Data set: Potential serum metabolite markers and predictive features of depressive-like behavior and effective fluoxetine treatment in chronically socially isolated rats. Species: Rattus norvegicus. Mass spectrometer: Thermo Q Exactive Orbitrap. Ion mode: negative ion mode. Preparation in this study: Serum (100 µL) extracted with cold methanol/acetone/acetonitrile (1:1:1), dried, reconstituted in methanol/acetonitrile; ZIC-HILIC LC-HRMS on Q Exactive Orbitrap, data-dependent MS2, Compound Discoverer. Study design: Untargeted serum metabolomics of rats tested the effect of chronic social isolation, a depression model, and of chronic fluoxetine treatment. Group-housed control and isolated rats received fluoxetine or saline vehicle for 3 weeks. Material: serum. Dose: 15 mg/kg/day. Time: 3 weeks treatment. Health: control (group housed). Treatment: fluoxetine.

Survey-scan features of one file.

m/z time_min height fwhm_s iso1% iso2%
160.898 1.63 1.5e5 33 - -
162.895 1.63 1.1e5 29 - -
215.093 1.63 8.3e4 23 - -
195.812 1.63 6.8e4 33 - -
387.101 1.63 6.7e4 16 - -
241.108 1.63 5.7e4 20 - -
198.024 1.63 4.1e4 39 - -
245.049 1.69 3.8e5 13 - -
89.017 1.69 3.1e5 20 - -
197.809 1.69 1.4e5 26 - -
203.093 1.69 8.1e4 19 - -
160.062 1.74 3.7e5 10 - -
267.108 1.74 2.0e5 13 - -
231.068 1.80 2.2e5 13 - -
188.950 1.80 2.1e5 29 - -
100.935 1.80 1.9e5 36 - -
89.035 1.80 1.7e5 16 - -
221.013 1.80 1.6e5 29 - -
101.025 1.80 1.3e5 16 - -
85.030 1.80 1.2e5 29 - -
172.099 1.80 8.7e4 10 - -
159.031 1.80 8.6e4 26 - -
134.977 1.80 7.9e4 10 - -
138.032 1.80 3.8e4 13 - -
389.091 1.85 2.6e5 13 - -
216.088 1.85 2.0e5 10 - -
337.039 1.85 1.5e5 13 - -
251.096 1.85 9.4e4 10 - -
146.967 1.85 5.2e4 16 - -
157.013 1.85 4.2e4 16 - -
219.051 1.85 3.1e4 23 - -
161.047 1.90 4.3e5 13 - -
324.000 1.90 4.2e5 26 13 -
73.029 1.90 3.1e5 19 - -
135.031 1.90 5.1e4 29 - -
259.076 1.96 4.1e5 10 - -
429.195 1.96 2.0e5 13 - -
160.041 1.96 1.9e5 13 - -
258.044 1.96 1.2e5 13 - -
177.023 1.96 1.1e5 13 - -
248.096 1.96 9.7e4 13 - -
353.033 1.96 5.8e4 23 - -
279.000 1.96 4.4e4 16 - -
886.553 1.96 4.0e4 53 - -
91.004 2.01 3.9e5 59 - -
247.028 2.01 2.6e5 13 - -
152.987 2.01 2.4e5 13 - -
192.982 2.01 2.2e5 10 - -
172.955 2.01 2.0e5 13 - -
231.033 2.01 2.0e5 13 - -
243.033 2.01 1.9e5 13 - -
89.048 2.01 1.6e5 30 - -
274.039 2.01 1.2e5 13 - -
99.010 2.01 1.2e5 16 - -
373.132 2.01 8.4e4 13 - -
73.013 2.01 6.3e4 13 - -
276.018 2.01 2.9e4 19 - -
858.520 2.01 2.5e4 23 - -
73.025 2.01 2.5e4 13 - -
233.155 2.01 1.8e4 56 - -
257.028 2.07 3.9e5 16 8 -
216.945 2.07 2.8e5 13 - -
117.027 2.07 1.8e5 16 - -
236.096 2.07 1.5e5 13 - -
278.923 2.07 4.0e4 23 - -
273.002 2.07 3.4e4 10 - -
257.947 2.07 2.7e4 16 - -
73.032 2.12 7.7e4 20 - -
260.059 2.12 3.9e4 16 - -
182.875 2.12 1.9e4 16 - -
653.302 2.17 1.5e5 13 - -
309.007 2.17 8.5e4 13 - -
173.027 2.17 7.5e4 17 - -
201.997 2.17 5.4e4 23 - -
320.117 2.17 5.0e4 26 - -
107.051 2.17 2.1e4 20 - -
190.036 2.23 4.1e5 10 - -
178.881 2.23 4.1e5 23 - -
74.025 2.23 1.9e5 13 - -
180.880 2.23 1.5e5 23 - -
96.961 2.23 1.5e5 10 - -
280.920 2.23 2.7e4 33 - -
171.013 2.28 1.6e5 10 - -
291.000 2.28 4.2e4 10 - -
248.023 2.28 3.6e4 13 - -
333.155 2.28 2.3e4 13 - -
144.031 2.34 8.7e4 13 - -
190.052 2.34 8.3e4 17 - -
174.078 2.34 7.5e4 13 - -
99.046 2.34 6.0e4 13 - -
248.060 2.34 4.2e4 13 - -
387.185 2.34 3.4e4 20 - -
290.107 2.34 2.8e4 10 - -
162.024 2.34 2.5e4 17 - -
135.056 2.34 1.7e4 37 - -
185.119 2.34 1.6e4 23 - -
135.046 2.40 4.2e5 10 - -
216.057 2.40 1.8e5 10 - -
229.018 2.40 1.5e5 10 - -
276.018 2.40 1.4e5 10 - -
